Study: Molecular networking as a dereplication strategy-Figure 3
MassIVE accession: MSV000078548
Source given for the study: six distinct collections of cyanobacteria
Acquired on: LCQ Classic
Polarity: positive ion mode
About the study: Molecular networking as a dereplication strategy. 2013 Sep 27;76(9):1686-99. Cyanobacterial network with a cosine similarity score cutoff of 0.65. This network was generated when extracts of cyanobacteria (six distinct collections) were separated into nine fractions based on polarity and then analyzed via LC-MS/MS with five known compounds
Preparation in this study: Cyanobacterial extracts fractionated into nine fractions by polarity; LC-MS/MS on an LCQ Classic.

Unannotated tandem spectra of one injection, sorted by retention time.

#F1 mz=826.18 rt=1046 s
- abundant (20-100%): 556.89; 443.87; 358.80
- less abundant (5-20%): 808.07; 468.01; 330.80
- low abundance (0-5%): 383.02; 269.96; 711.13

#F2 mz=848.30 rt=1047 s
- abundant (20-100%): 694.21; 848.23; 695.22
- less abundant (5-20%): 597.17
- low abundance (0-5%): 579.01; 830.19

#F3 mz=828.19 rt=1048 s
- abundant (20-100%): 557.90; 443.93; 444.92; 556.93; 809.12
- less abundant (5-20%): 358.95; 359.93; 468.99; 468.00; 558.90
- low abundance (0-5%): 712.02; 383.06; 384.02; 331.85; 270.81

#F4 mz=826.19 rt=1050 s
- abundant (20-100%): 443.88; 556.83; 358.90; 808.21; 468.06
- less abundant (5-20%): 330.86; 627.19; 269.94
- low abundance (0-5%): 443.28; 556.04; 382.73

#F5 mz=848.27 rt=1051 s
- abundant (20-100%): 694.22; 848.25; 695.25
- less abundant (5-20%): 597.11
- low abundance (0-5%): 579.09; 830.28

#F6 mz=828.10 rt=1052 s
- abundant (20-100%): 557.90; 444.90; 556.92; 443.94
- less abundant (5-20%): 809.15; 358.97; 469.02; 359.93; 468.01
- low abundance (0-5%): 269.94; 383.99; 558.91; 330.90; 629.00; 712.04

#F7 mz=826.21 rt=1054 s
- abundant (20-100%): 443.88; 556.83; 808.08; 358.83
- less abundant (5-20%): 467.96; 413.05; 330.86
- low abundance (0-5%): 627.49; 598.36; 544.31; 609.98; 710.74; 557.46; 555.39

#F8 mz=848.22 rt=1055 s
- abundant (20-100%): 694.21; 848.28
- less abundant (5-20%): 695.22; 597.09
- low abundance (0-5%): 830.32; 579.07

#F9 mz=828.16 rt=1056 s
- abundant (20-100%): 557.92; 556.98; 443.91; 444.91
- less abundant (5-20%): 809.16; 358.96; 359.87; 468.16; 558.86; 469.04; 445.81
- low abundance (0-5%): 383.91; 269.88; 330.79; 270.81; 628.00; 332.14; 712.03

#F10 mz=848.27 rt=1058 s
- abundant (20-100%): 694.22; 848.25; 695.20
- less abundant (5-20%): 597.18
- low abundance (0-5%): 830.28; 579.00

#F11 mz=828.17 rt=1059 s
- abundant (20-100%): 557.90; 444.84; 556.88; 443.88; 558.89
- less abundant (5-20%): 809.11; 445.93; 358.84; 468.11; 810.13; 360.00; 468.96
- low abundance (0-5%): 360.93; 269.82; 711.92; 270.97; 470.13; 384.02

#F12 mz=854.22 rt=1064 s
- abundant (20-100%): 413.93; 810.17; 753.10; 805.03; 482.08; 583.35; 711.15; 739.07; 612.00; 496.27; 836.12; 835.01
- less abundant (5-20%): 553.94; 527.09; 674.34; 541.27; 854.30; 717.28

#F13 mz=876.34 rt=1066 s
- abundant (20-100%): 876.32; 817.25; 607.06; 722.21; 608.09
- less abundant (5-20%): 818.21; 723.20; 761.08; 762.16; 680.05; 546.10; 721.61; 550.97
- low abundance (0-5%): 831.36; 816.64; 773.11; 565.01; 539.08

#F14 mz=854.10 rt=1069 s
- abundant (20-100%): 810.14; 739.07; 414.10; 526.98; 698.93; 791.31; 640.95
- less abundant (5-20%): 641.99; 324.80; 673.98; 372.84; 585.05; 711.35; 540.87; 456.50; 653.00; 300.82; 769.28

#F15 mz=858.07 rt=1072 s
- abundant (20-100%): 840.19; 461.84; 690.27; 822.16; 588.86; 397.05; 839.06
- less abundant (5-20%): 531.00; 672.43; 754.94; 773.29; 482.28; 459.81; 504.19; 464.21; 669.66; 708.66; 481.37

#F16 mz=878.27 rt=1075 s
- abundant (20-100%): 593.09; 724.07; 878.28; 725.17; 609.19
- less abundant (5-20%): 860.00; 594.22; 394.70; 592.14; 817.91
- low abundance (0-5%): 585.18; 504.22; 818.63; 606.61; 842.78; 598.49; 469.57; 484.86

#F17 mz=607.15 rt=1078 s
- abundant (20-100%): 214.81; 384.89; 222.66; 436.77; 197.89; 194.75; 392.57; 589.04
- less abundant (5-20%): 221.84; 454.91; 391.40; 373.79; 606.99; 418.81; 226.99; 482.80
- low abundance (0-5%): 367.88; 390.49

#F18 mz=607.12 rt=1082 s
- abundant (20-100%): 222.78; 385.03; 436.88; 197.70; 392.87; 214.70; 607.22; 194.78
- less abundant (5-20%): 418.91; 578.11; 547.18; 519.05; 575.18; 589.11
- low abundance (0-5%): 234.73; 368.01; 454.70

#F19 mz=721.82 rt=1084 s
- abundant (20-100%): 692.94; 703.02; 673.09; 676.42; 678.06; 675.19; 661.23; 663.22; 433.96; 605.14; 658.15; 634.65
- less abundant (5-20%): 469.12; 694.03; 685.63

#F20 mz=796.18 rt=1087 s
- abundant (20-100%): 526.91; 413.87; 328.87
- less abundant (5-20%): 778.05; 468.00; 300.92; 383.04
- low abundance (0-5%): 681.08; 269.95

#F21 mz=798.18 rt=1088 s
- abundant (20-100%): 527.90; 526.93; 414.95; 413.88
- less abundant (5-20%): 328.87; 779.15; 329.83; 529.00; 469.09; 468.13; 382.99; 269.85; 384.07; 415.85
- low abundance (0-5%): 598.86; 300.82; 270.89; 681.59

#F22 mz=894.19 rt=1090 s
- abundant (20-100%): 592.91; 848.17; 876.24; 737.30; 894.20
- less abundant (5-20%): 779.32; 753.29; 761.00; 757.30; 833.72; 751.41; 594.15; 866.56; 593.51; 596.95; 825.27; 359.08; 465.82

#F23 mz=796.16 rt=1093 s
- abundant (20-100%): 526.91; 413.85; 328.86
- less abundant (5-20%): 778.12; 383.05; 269.87; 467.97
- low abundance (0-5%): 526.19; 300.85; 681.02

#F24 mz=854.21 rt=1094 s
- abundant (20-100%): 584.97; 739.09; 836.15; 642.03; 457.92; 496.07; 612.02; 526.93; 397.11
- less abundant (5-20%): 810.23; 358.90; 769.05; 741.37
- low abundance (0-5%): 721.05; 641.11; 727.20; 512.89; 627.82

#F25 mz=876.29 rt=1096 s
- abundant (20-100%): 817.25; 876.28; 607.07; 722.17; 608.08; 723.17
- less abundant (5-20%): 761.17; 818.29; 762.24; 537.09
- low abundance (0-5%): 565.06; 680.15; 506.18; 620.94; 634.09

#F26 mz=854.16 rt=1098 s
- abundant (20-100%): 584.99; 739.06; 836.19; 642.04; 457.90; 612.03
- less abundant (5-20%): 495.99; 526.99; 397.05; 769.04; 491.14; 810.33
- low abundance (0-5%): 358.91; 627.89; 439.09; 721.25; 826.26; 594.10

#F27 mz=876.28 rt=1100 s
- abundant (20-100%): 817.26; 876.21; 607.08; 722.21; 761.23
- less abundant (5-20%): 608.11; 818.25; 723.18; 762.27
- low abundance (0-5%): 621.09

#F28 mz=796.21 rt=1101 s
- abundant (20-100%): 526.88; 413.89; 328.87
- less abundant (5-20%): 468.04; 383.02; 778.11; 549.90
- low abundance (0-5%): 300.89; 270.10; 634.57; 692.64; 413.24

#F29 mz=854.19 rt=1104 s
- abundant (20-100%): 585.06; 739.11; 642.04; 612.02; 457.96; 836.17; 526.95
- less abundant (5-20%): 496.10; 810.16; 769.19; 727.06; 524.02; 397.04; 358.86; 495.36; 826.12; 709.22
- low abundance (0-5%): 792.03

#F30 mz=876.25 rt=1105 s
- abundant (20-100%): 817.20; 876.24; 607.08; 761.20; 722.18
- less abundant (5-20%): 762.21; 818.22; 608.13; 723.12
- low abundance (0-5%): 580.19; 564.94; 707.22; 680.27; 830.24; 708.18; 634.00; 773.21

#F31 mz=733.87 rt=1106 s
- abundant (20-100%): 689.04; 716.18
- less abundant (5-20%): 726.23; 571.90

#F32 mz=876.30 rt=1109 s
- abundant (20-100%): 817.23; 761.19; 876.23; 762.20; 818.25
- less abundant (5-20%): 607.11; 722.21; 707.26; 580.11
- low abundance (0-5%): 723.18; 527.19; 708.19; 652.16; 608.09; 680.14; 830.19; 681.22

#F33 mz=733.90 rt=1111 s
- abundant (20-100%): 688.93
- less abundant (5-20%): 734.22; 669.08; 613.14; 659.10
- low abundance (0-5%): 643.28; 454.96; 204.99

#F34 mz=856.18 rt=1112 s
- abundant (20-100%): 612.97; 740.09; 643.02; 811.23; 728.16; 612.05; 527.98; 642.09; 770.23; 741.15; 614.10
- less abundant (5-20%): 739.20; 837.06; 812.24; 585.07; 586.00; 644.12; 727.41

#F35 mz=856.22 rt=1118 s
- abundant (20-100%): 613.07; 740.12; 837.16; 572.01; 612.13; 642.99; 728.07; 571.06; 811.21; 642.07
- less abundant (5-20%): 838.21; 496.12; 614.10; 741.12; 586.28; 444.06; 444.98; 770.14

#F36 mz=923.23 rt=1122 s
- abundant (20-100%): 808.10; 711.06; 879.28; 838.14; 596.08; 681.06
- less abundant (5-20%): 895.23; 397.13; 654.01; 568.04; 601.96; 419.05
- low abundance (0-5%): 780.09; 836.20; 796.11; 637.15; 814.07; 861.11

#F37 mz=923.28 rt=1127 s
- abundant (20-100%): 808.08; 710.98; 680.98; 879.15; 838.22; 596.03
- less abundant (5-20%): 895.17; 820.19; 637.08; 796.10; 730.22
- low abundance (0-5%): 814.04; 653.96; 601.74; 354.92; 792.20; 518.09; 441.85

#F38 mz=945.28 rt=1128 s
- abundant (20-100%): 830.17; 831.22
- less abundant (5-20%): 945.28; 648.94; 676.04
- low abundance (0-5%): 829.48; 677.24; 917.18; 702.90; 909.37

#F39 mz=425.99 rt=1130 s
- abundant (20-100%): 394.09; 408.01
- less abundant (5-20%): 426.00

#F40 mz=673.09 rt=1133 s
- abundant (20-100%): 645.17; 663.25; 613.10; 655.07; 640.81; 662.42
- less abundant (5-20%): 673.07; 619.14; 614.22; 585.13
- low abundance (0-5%): 622.84; 671.16; 661.03; 664.44; 630.21; 654.21; 670.19; 553.39

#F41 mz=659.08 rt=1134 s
- abundant (20-100%): 641.07; 598.04; 599.11; 627.05
- less abundant (5-20%): 659.06; 613.14; 600.09
- low abundance (0-5%): 631.12; 630.13; 537.97

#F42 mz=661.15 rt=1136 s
- abundant (20-100%): 643.06; 629.04
- less abundant (5-20%): 601.10; 642.31; 600.19
- low abundance (0-5%): 615.18; 661.13

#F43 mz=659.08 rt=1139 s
- abundant (20-100%): 641.02; 598.04; 599.05; 627.03
- less abundant (5-20%): 659.14; 600.01; 613.15
- low abundance (0-5%): 631.21; 643.02

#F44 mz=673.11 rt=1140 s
- abundant (20-100%): 645.12; 663.21; 655.07; 613.07; 641.13; 662.38
- less abundant (5-20%): 673.07; 646.11; 618.88
- low abundance (0-5%): 623.13; 609.11; 640.31; 585.17; 569.16; 659.47; 617.85; 644.18; 664.25

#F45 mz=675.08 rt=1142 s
- abundant (20-100%): 615.06; 647.13; 614.08; 664.34; 657.09; 641.97; 665.24; 656.05; 643.05; 663.08; 646.16; 616.15
- less abundant (5-20%): 675.10; 586.06; 673.20; 553.61; 574.01; 579.78

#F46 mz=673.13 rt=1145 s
- abundant (20-100%): 663.08; 645.06; 613.07; 655.03; 640.69
- less abundant (5-20%): 662.24; 673.09; 663.69; 626.83; 646.46; 613.97; 629.00; 585.15
- low abundance (0-5%): 579.26; 622.86; 629.96; 615.04; 553.50

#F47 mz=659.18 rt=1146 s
- abundant (20-100%): 599.06; 659.22; 640.73; 615.05; 631.03; 627.07; 572.17
- less abundant (5-20%): 631.93; 537.39; 618.88
- low abundance (0-5%): 641.34; 579.02; 582.97; 599.95; 615.71

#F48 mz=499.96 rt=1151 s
- abundant (20-100%): 440.02; 468.01; 464.03
- less abundant (5-20%): 404.13
- low abundance (0-5%): 499.86; 432.28

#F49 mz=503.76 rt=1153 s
- abundant (20-100%): 444.05; 443.13; 472.01; 470.95
- less abundant (5-20%): 442.28; 466.14; 467.04; 467.99; 406.00
- low abundance (0-5%): 407.11; 470.01; 434.23

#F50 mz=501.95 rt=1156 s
- abundant (20-100%): 442.04; 470.01
- less abundant (5-20%): 466.05; 441.25; 406.12; 464.00
- low abundance (0-5%): 440.47; 469.12; 434.11; 404.22

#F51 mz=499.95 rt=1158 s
- abundant (20-100%): 440.03; 468.05; 464.04; 404.17
- low abundance (0-5%): 500.12; 432.12; 369.79

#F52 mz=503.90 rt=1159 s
- abundant (20-100%): 444.04; 443.11; 472.00; 471.08
- less abundant (5-20%): 468.04; 406.08
- low abundance (0-5%): 466.10; 466.99; 442.03

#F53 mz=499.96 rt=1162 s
- abundant (20-100%): 440.02; 467.97
- less abundant (5-20%): 464.05; 404.10
- low abundance (0-5%): 465.25; 500.06; 441.03

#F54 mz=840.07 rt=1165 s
- abundant (20-100%): 571.00; 822.20; 481.97; 725.17; 443.98; 821.45
- less abundant (5-20%): 397.13; 556.77; 597.94; 778.43; 327.82; 310.96; 707.11; 751.23; 464.26
- low abundance (0-5%): 748.08; 580.20; 399.95

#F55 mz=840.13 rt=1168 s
- abundant (20-100%): 570.98; 822.08; 443.84; 481.94
- less abundant (5-20%): 397.03; 724.86; 598.10; 557.09; 457.76; 610.15; 571.87
- low abundance (0-5%): 730.06; 804.10; 283.70; 795.70; 751.09; 499.66; 711.00

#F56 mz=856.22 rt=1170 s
- abundant (20-100%): 837.19; 572.00; 497.13; 571.03; 838.17
- less abundant (5-20%): 496.11; 411.01; 573.19; 285.02; 642.98; 443.85; 624.16; 445.82
- low abundance (0-5%): 587.31; 497.98; 771.00; 412.32; 283.69

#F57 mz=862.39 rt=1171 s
- abundant (20-100%): 862.26; 593.04; 708.15
- less abundant (5-20%): 594.12; 709.08
- low abundance (0-5%): 747.09; 748.06; 611.20; 845.25; 730.10; 513.07; 483.82; 537.14; 808.60; 504.34; 572.11; 505.03; 705.88

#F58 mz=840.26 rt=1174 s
- abundant (20-100%): 570.92; 822.09; 482.01; 397.06; 443.89
- less abundant (5-20%): 358.83; 725.17; 457.83; 597.99; 580.01; 373.00; 755.11; 554.09; 821.21
- low abundance (0-5%): 569.64; 609.90; 550.35; 556.85

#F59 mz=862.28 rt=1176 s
- abundant (20-100%): 862.26; 708.19; 593.07; 709.27; 594.12
- less abundant (5-20%): 747.33
- low abundance (0-5%): 844.69; 444.69; 611.68; 592.45; 504.22; 484.16; 466.07; 505.19; 835.16; 748.27; 726.35

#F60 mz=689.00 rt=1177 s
- abundant (20-100%): 671.13; 585.10; 645.07; 586.10; 629.21; 630.02
- less abundant (5-20%): 661.10; 642.00; 600.99; 557.97; 616.70; 602.14; 611.18
- low abundance (0-5%): 624.90; 651.53; 624.11; 657.25; 529.18

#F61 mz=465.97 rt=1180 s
- abundant (20-100%): 406.05; 430.04; 434.04; 370.13
- less abundant (5-20%): 465.95; 398.09

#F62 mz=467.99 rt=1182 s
- abundant (20-100%): 408.07; 436.03
- less abundant (5-20%): 432.07; 407.11; 430.07; 372.12; 431.07; 435.12
- low abundance (0-5%): 370.12; 371.13; 398.17

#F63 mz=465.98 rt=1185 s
- abundant (20-100%): 406.05; 430.03; 434.06; 370.13
- less abundant (5-20%): 398.08
- low abundance (0-5%): 466.08

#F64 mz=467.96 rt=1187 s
- abundant (20-100%): 408.07; 436.01
- less abundant (5-20%): 407.15; 432.04; 430.05; 431.07; 370.12
- low abundance (0-5%): 372.22; 435.11; 371.27; 398.16; 400.20

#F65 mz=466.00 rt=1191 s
- abundant (20-100%): 406.04; 430.01; 434.01
- less abundant (5-20%): 370.17; 466.06
- low abundance (0-5%): 398.17

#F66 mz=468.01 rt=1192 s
- abundant (20-100%): 408.06; 436.01
- less abundant (5-20%): 407.10; 432.07; 430.04
- low abundance (0-5%): 435.10; 431.04; 372.18; 406.10

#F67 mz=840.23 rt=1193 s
- abundant (20-100%): 570.92; 443.90; 556.91; 457.93; 822.13; 358.88; 482.03
- less abundant (5-20%): 397.03; 330.93; 269.78; 284.11; 609.76; 725.02
- low abundance (0-5%): 627.91; 711.27; 598.05; 821.51; 807.23

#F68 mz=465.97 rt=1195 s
- abundant (20-100%): 406.08; 434.01; 430.05
- less abundant (5-20%): 370.19; 466.00
- low abundance (0-5%): 398.23

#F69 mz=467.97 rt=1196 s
- abundant (20-100%): 408.06; 436.03
- less abundant (5-20%): 407.07; 432.07; 430.04
- low abundance (0-5%): 435.07; 431.17; 370.24; 372.19

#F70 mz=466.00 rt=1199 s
- abundant (20-100%): 406.08; 434.02; 430.02
- less abundant (5-20%): 370.19; 465.98
- low abundance (0-5%): 398.18

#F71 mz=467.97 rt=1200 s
- abundant (20-100%): 408.04; 436.01
- less abundant (5-20%): 407.13; 430.03; 432.03
- low abundance (0-5%): 435.06; 431.11; 372.22; 370.24

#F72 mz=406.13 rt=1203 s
- abundant (20-100%): 370.17; 371.16
- less abundant (5-20%): 406.08

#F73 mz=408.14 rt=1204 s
- abundant (20-100%): 370.23; 372.20; 371.24; 373.22
- less abundant (5-20%): 408.08

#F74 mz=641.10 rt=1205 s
- abundant (20-100%): 620.69; 621.44; 581.14
- less abundant (5-20%): 619.50; 618.54
- low abundance (0-5%): 641.10; 609.11; 616.86
